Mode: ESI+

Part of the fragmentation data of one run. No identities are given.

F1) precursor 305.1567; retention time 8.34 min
139.0001   5.4, 162.8996   3.3, 167.9921   4.1, 262.8404   3.7, 303.1427   4.3
305.1577   100.0

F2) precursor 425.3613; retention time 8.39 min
131.9592   9.7, 142.0645   10.1, 147.1151   21.9, 155.0864   12.7, 157.1035   17.7
159.0712   9.7, 174.1249   9.3, 203.1445   10.5, 208.8891   12.2, 231.1785   11.4
243.1705   9.7, 252.1941   9.7, 281.2227   9.7, 284.8147   12.7, 284.8361   16.5
406.3634   13.9, 409.3416   9.7, 425.3667   100.0

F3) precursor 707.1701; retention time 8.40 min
152.0262   5.1, 184.8895   3.9, 199.1678   3.6, 204.9949   4.4, 225.0560   6.5
282.0489   4.7, 286.0074   3.9, 297.0762   4.1, 299.0556   5.9, 300.0027   4.4
303.0537   4.1, 356.0707   3.9, 370.8019   3.8, 540.7786   4.2, 703.5800   4.8
705.4897   9.9, 705.5623   4.1, 707.1673   100.0

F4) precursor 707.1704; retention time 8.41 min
123.0815   2.2, 123.1163   3.0, 225.0466   4.0, 298.0904   3.1, 299.0658   6.5
301.0689   3.1, 359.0731   4.6, 364.1775   2.3, 372.1186   4.2, 373.0942   3.1
374.0981   2.3, 436.0099   2.9, 447.1128   4.7, 585.9390   2.3, 689.4763   2.8
705.4794   2.2, 705.6238   2.7, 707.1688   100.0

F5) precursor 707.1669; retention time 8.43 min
168.0588   2.7, 184.0592   2.7, 225.0449   2.7, 281.0512   5.2, 286.0135   2.7
300.0594   4.4, 301.0540   3.3, 355.0724   5.2, 357.0707   2.7, 360.0332   2.7
361.1530   3.7, 362.8961   2.7, 374.0958   3.8, 441.7616   4.0, 447.1270   3.5
682.9019   3.9, 704.5117   2.7, 707.1707   100.0

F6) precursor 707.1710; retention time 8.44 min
169.0449   6.3, 184.8894   6.3, 228.0398   5.5, 285.0447   7.0, 288.0111   5.1
300.0663   8.4, 343.2176   5.8, 349.1943   5.5, 355.0731   8.0, 361.0247   5.3
363.0352   5.1, 429.1111   6.0, 447.0889   5.3, 494.9970   6.3, 571.5569   5.3
590.8958   6.0, 703.5112   5.5, 707.1726   100.0

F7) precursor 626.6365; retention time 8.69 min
168.0027   3.7, 190.9033   8.0, 245.9382   10.7, 247.9324   4.4, 248.9124   4.6
274.9302   4.8, 287.9482   4.7, 331.9627   7.0, 353.9545   6.2, 393.9563   4.4
414.9800   3.7, 458.9984   3.5, 541.0079   11.5, 559.0173   4.8, 622.0272   3.7
623.0322   100.0, 624.0353   30.3, 625.0315   4.6

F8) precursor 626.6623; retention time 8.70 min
190.9010   11.4, 243.9427   6.1, 245.9367   3.4, 274.9337   3.0, 289.9420   3.7
456.9877   3.2, 476.9920   4.3, 541.0062   9.3, 559.0266   3.1, 623.0315   100.0
624.0327   38.4

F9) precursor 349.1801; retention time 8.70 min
181.9521   6.2, 250.2307   4.3, 308.8364   5.1, 333.1911   7.0, 347.1693   15.1
349.1848   100.0

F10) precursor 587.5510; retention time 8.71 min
132.9908   9.9, 184.8896   5.5, 185.8968   8.0, 208.9078   5.5, 254.1301   8.0
282.8243   8.5, 287.1280   6.9, 287.9383   6.3, 304.2553   7.7, 320.7704   6.1
346.7738   6.1, 402.7585   5.8, 421.2379   6.9, 446.7181   9.1, 558.0182   11.0
585.4369   6.9, 586.0321   16.0, 587.5527   100.0

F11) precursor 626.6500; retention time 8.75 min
190.9017   4.2, 245.9402   3.3, 247.9439   5.5, 268.9865   3.3, 271.9315   4.4
287.9512   4.6, 288.9265   3.9, 289.9425   4.3, 393.9745   3.3, 394.9787   7.1
416.9761   4.3, 456.9910   3.4, 541.0153   11.5, 559.0176   9.6, 622.0295   6.3
623.0306   100.0, 624.0344   35.6, 625.0400   4.6

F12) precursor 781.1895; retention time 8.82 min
210.0303   6.5, 223.0558   7.0, 256.1350   10.1, 260.8831   6.8, 274.0745   7.9
298.0843   6.5, 300.0587   6.8, 372.0945   6.2, 373.0922   16.6, 410.7523   7.0
447.1330   7.0, 449.1189   7.3, 452.7245   6.8, 454.7502   7.6, 460.9048   8.2
609.9119   7.0, 766.1650   6.5, 781.1887   100.0

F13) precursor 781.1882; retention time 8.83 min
173.0646   4.5, 179.0418   5.0, 223.0550   6.3, 225.0468   4.3, 230.9546   5.8
285.0123   6.5, 319.2937   4.3, 339.2340   5.8, 356.0728   7.8, 357.0689   6.7
372.0800   9.1, 419.7916   5.2, 430.0721   5.4, 512.2098   4.6, 580.8354   5.9
605.4976   5.2, 778.5522   4.6, 781.1872   100.0

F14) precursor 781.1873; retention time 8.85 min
134.0356   6.2, 173.0683   5.2, 225.0393   6.0, 227.0310   5.8, 297.0796   5.8
299.0496   5.4, 300.0643   5.4, 357.0813   5.6, 358.0668   7.8, 358.1606   8.1
359.0349   10.5, 400.7289   6.6, 433.0858   5.8, 447.1165   10.5, 452.7710   5.4
464.9662   5.4, 778.1201   5.4, 781.1837   100.0

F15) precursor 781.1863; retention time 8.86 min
225.0436   8.9, 240.8521   4.9, 281.1722   4.9, 299.0605   6.8, 302.0622   5.7
305.2642   5.5, 312.1811   5.7, 371.1082   6.8, 372.1023   10.8, 410.7473   4.7
411.0676   4.7, 445.1214   5.9, 547.6122   5.3, 605.6033   4.7, 612.4427   5.5
769.5340   5.3, 778.2562   5.7, 781.1856   100.0

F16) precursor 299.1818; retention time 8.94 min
87.0438   11.5, 127.1116   5.8, 130.9931   9.8, 133.0831   7.5, 158.1114   6.4
180.9222   6.4, 185.1012   7.1, 209.0758   5.4, 228.8960   8.1, 268.0948   6.8
297.2852   6.8, 299.1844   100.0

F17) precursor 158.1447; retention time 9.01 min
74.9398   46.3, 117.9590   90.3, 133.9808   100.0

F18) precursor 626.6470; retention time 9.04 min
125.9918   3.9, 190.9034   9.2, 243.9387   3.2, 245.9327   6.7, 247.9360   6.7
287.9464   8.0, 289.9481   4.4, 311.9493   4.8, 393.9725   3.9, 416.9821   4.2
477.0049   4.9, 478.9961   3.9, 541.0094   10.8, 559.0205   5.2, 622.0250   4.3
623.0332   100.0, 624.0341   39.3, 625.0334   4.8

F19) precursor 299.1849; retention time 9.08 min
95.0860   5.8, 106.0848   6.1, 161.0961   4.5, 184.8887   5.0, 185.8875   5.0
198.1033   5.0, 202.1613   4.2, 253.1792   7.2, 256.2770   5.3, 279.2097   12.5
282.2066   5.6, 283.2433   5.8, 299.1805   100.0

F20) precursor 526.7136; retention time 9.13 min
84.0487   4.6, 137.0572   4.6, 184.8884   5.5, 188.9075   5.2, 190.9020   100.0
191.9045   11.7, 192.9021   4.4, 208.9191   6.0, 212.0674   4.4, 213.0076   6.0
217.0781   5.7, 261.0766   4.9, 283.0810   6.8, 319.1619   7.9, 325.0597   10.9
357.0310   5.2, 359.2132   7.1

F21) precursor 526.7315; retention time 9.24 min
82.9441   6.6, 137.0585   6.0, 161.9726   5.7, 162.9755   5.4, 165.0713   10.0
190.9021   100.0, 191.8969   12.0, 192.9881   6.9, 194.1916   5.4, 208.9177   20.6
292.2384   6.0, 318.7818   8.6, 325.8026   5.4, 336.0927   5.4, 358.8084   5.7
389.0661   7.2, 457.0289   6.6, 481.0870   7.2

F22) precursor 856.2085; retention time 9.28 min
190.9012   11.7, 208.8992   9.3, 223.0647   15.6, 266.8533   10.9, 300.0638   9.7
301.0486   10.9, 303.0224   14.4, 352.1382   9.7, 357.0670   17.1, 371.1000   33.1
372.1043   13.2, 374.1024   16.0, 410.9834   12.1, 431.0921   17.9, 517.0409   12.1
521.9548   10.1, 854.2206   10.1, 856.2045   100.0

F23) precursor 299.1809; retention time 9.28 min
185.1560   6.8, 237.8939   7.3, 283.1799   5.4, 299.1833   100.0

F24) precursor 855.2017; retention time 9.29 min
90.9758   7.7, 208.9147   8.9, 228.0898   8.0, 286.0320   9.9, 287.0046   6.8
301.0630   12.3, 308.8167   8.9, 355.0718   19.8, 357.1578   7.7, 371.1043   21.6
372.1019   11.7, 416.7715   7.1, 446.1232   9.6, 463.2385   8.0, 522.0917   12.0
617.0030   6.8, 683.1492   7.1, 855.2125   100.0

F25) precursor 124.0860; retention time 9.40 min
83.0509   0.7, 107.0602   1.2, 124.0865   100.0

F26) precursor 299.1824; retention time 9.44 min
85.0239   36.8, 174.0665   40.3, 223.0628   31.6, 253.1796   100.0, 254.1869   31.6
257.1711   63.2, 262.1405   35.1, 283.1769   43.9, 297.1751   54.4

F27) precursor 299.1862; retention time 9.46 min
123.0759   6.2, 129.9882   5.3, 131.0808   3.9, 184.8844   5.8, 197.1375   6.9
239.1455   6.7, 251.1105   5.5, 253.1770   8.3, 253.2529   3.7, 256.0201   3.7
263.1885   4.2, 299.1818   100.0

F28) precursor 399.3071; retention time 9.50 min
76.9354   8.1, 115.9631   19.2, 131.0718   6.5, 174.9758   6.8, 178.0359   7.2
210.1006   6.5, 216.9176   6.5, 226.9332   6.5, 230.9754   6.5, 241.0823   8.1
273.0686   7.8, 350.9873   7.2, 380.2233   6.2, 395.9540   8.1, 397.2135   8.1
397.2903   9.8, 399.3089   100.0

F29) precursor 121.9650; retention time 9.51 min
82.0637   11.9, 98.9518   14.6, 121.9657   100.0

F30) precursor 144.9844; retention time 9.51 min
121.9653   100.0, 121.9891   3.8, 131.9025   7.1, 131.9614   14.5, 134.9689   4.6
144.9823   25.6

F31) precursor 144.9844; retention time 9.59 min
121.9662   100.0, 123.9650   11.4, 131.9592   29.2, 133.9693   4.9, 134.9550   5.5

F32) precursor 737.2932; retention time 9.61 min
133.9853   7.0, 226.0685   9.1, 265.9663   8.6, 291.8553   7.3, 352.8940   9.1
362.8267   7.6, 437.1481   6.5, 457.2491   14.1, 513.2386   7.0, 520.9452   7.8
569.3820   100.0, 569.9346   6.5, 570.3885   47.1, 571.0941   6.8, 571.3807   26.8
572.3994   10.7, 598.8919   8.9, 634.9528   7.0

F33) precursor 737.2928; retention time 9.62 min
117.0913   5.7, 117.9536   5.7, 137.0563   6.2, 173.0874   10.8, 211.0201   5.4
227.0676   6.4, 233.0716   8.0, 261.1561   6.4, 287.1684   7.7, 287.9455   5.1
315.0359   5.7, 320.8861   5.7, 400.7346   5.7, 488.9456   5.9, 569.0323   5.4
569.3856   100.0, 570.3890   64.5, 570.8346   6.2

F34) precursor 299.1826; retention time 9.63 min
80.9467   7.9, 158.9696   4.4, 181.0805   6.8, 204.9468   4.9, 299.1823   100.0

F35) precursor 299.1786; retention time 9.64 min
201.0752   87.0, 241.0998   82.6, 252.8783   69.6, 255.9047   100.0, 280.9391   82.6

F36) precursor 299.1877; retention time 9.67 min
143.0562   100.0, 151.1252   51.3, 172.1135   54.1, 174.0799   56.7, 176.9774   56.7
184.8849   45.9, 185.0844   54.1, 191.1397   45.9, 283.1809   89.2, 284.1866   91.9
297.0997   51.3, 297.3051   54.1

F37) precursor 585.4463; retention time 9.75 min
80.9457   11.8, 82.9446   6.8, 99.0761   6.8, 176.9963   7.5, 179.1107   6.5
190.9012   20.1, 192.0748   5.8, 247.0770   6.8, 248.8613   8.3, 250.8727   6.0
258.8708   5.8, 258.9008   7.0, 289.1369   6.5, 361.0184   10.0, 483.2245   8.3
525.3890   7.5, 558.0286   10.3, 585.4476   100.0

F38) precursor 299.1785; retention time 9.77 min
89.0654   45.8, 90.9748   32.2, 129.9863   66.1, 172.0495   30.5, 253.1765   100.0
254.1795   37.3, 283.1690   32.2, 297.1774   30.5

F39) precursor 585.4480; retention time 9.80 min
80.9465   11.4, 106.9666   3.1, 173.0711   3.3, 178.0437   3.4, 190.8985   5.1
197.0834   4.0, 208.9083   4.4, 209.0734   3.2, 217.1000   3.3, 248.8621   3.4
269.1606   3.1, 416.9818   4.8, 455.9861   3.8, 513.3707   3.9, 529.3958   6.7
541.4662   3.8, 556.4186   3.3, 585.4479   100.0

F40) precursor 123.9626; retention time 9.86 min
83.0589   100.0, 84.0547   39.5, 115.9641   65.1, 116.9639   37.2, 123.9640   97.7

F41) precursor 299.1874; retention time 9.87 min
185.9969   45.5, 213.0158   40.9, 252.8729   40.9, 253.1725   100.0, 253.8763   40.9
276.9840   36.4, 283.1741   50.0, 284.1683   40.9

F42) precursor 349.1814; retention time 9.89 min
90.9778   4.3, 190.9024   3.6, 248.1240   3.1, 279.1238   2.9, 320.0727   4.3
327.0635   3.2, 347.1730   11.9, 347.2589   3.4, 349.1857   100.0

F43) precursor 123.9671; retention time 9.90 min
83.0581   100.0, 85.0288   40.0, 101.9475   75.0, 115.9604   70.0, 121.0794   50.0

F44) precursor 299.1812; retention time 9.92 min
138.0431   5.1, 151.0965   2.8, 159.0897   5.3, 174.0950   6.9, 184.8915   3.7
206.0363   4.8, 255.1553   3.0, 278.1426   5.1, 283.0749   5.5, 299.1829   100.0

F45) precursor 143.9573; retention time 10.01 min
104.9499   4.7, 115.9579   6.2, 120.9619   3.9, 121.9657   100.0, 126.9646   3.8
131.9614   10.7, 132.9688   12.8, 133.9825   4.9

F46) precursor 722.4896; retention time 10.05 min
439.2084   4.4, 495.2647   6.6, 551.3284   11.5, 607.3788   4.0, 663.4490   11.4
664.4669   8.0, 685.4374   100.0, 686.4389   22.9

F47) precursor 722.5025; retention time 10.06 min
439.2117   3.6, 495.2616   8.9, 551.3312   7.2, 663.4561   10.3, 664.4593   5.4
665.4599   3.8, 685.4359   100.0, 686.4391   19.8, 687.4313   3.0

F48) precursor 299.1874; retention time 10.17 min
80.9409   5.6, 90.9776   4.7, 129.9857   4.7, 189.1230   5.0, 216.9897   8.1
239.0802   6.4, 241.9790   5.6, 252.8539   4.5, 253.1755   5.0, 256.2693   6.1
276.0115   5.0, 278.9112   5.9, 293.9996   4.7, 297.1728   13.1, 299.1842   100.0

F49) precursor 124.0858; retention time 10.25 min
83.0611   2.7, 124.0861   100.0

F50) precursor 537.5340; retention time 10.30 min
132.9842   7.3, 210.8991   4.3, 281.2939   25.3, 282.2500   5.0, 282.2803   100.0
283.2814   10.4, 299.3052   14.7, 299.3336   5.2, 300.3171   5.5, 301.0816   5.2
304.9697   4.3, 330.8330   5.2, 338.0333   4.7, 366.9983   4.8, 427.2954   4.3
432.2774   8.3, 471.8016   5.9, 537.5392   53.1

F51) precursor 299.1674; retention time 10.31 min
87.9781   40.3, 130.9867   37.1, 165.0120   25.8, 184.8901   37.1, 197.0826   32.3
206.0513   32.3, 216.1260   33.9, 253.1779   100.0, 254.1835   25.8, 272.9929   37.1
278.9700   51.6

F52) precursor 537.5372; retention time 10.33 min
90.9747   7.6, 123.0439   4.8, 197.9746   4.3, 204.0611   5.0, 229.9848   4.7
271.9797   5.5, 281.2951   39.6, 282.2788   100.0, 283.2808   16.6, 284.2931   6.3
299.3084   42.8, 300.3112   4.8, 360.2577   5.3, 401.0122   5.2, 426.7880   6.9
489.8053   5.8, 518.9881   4.8, 537.5378   90.3
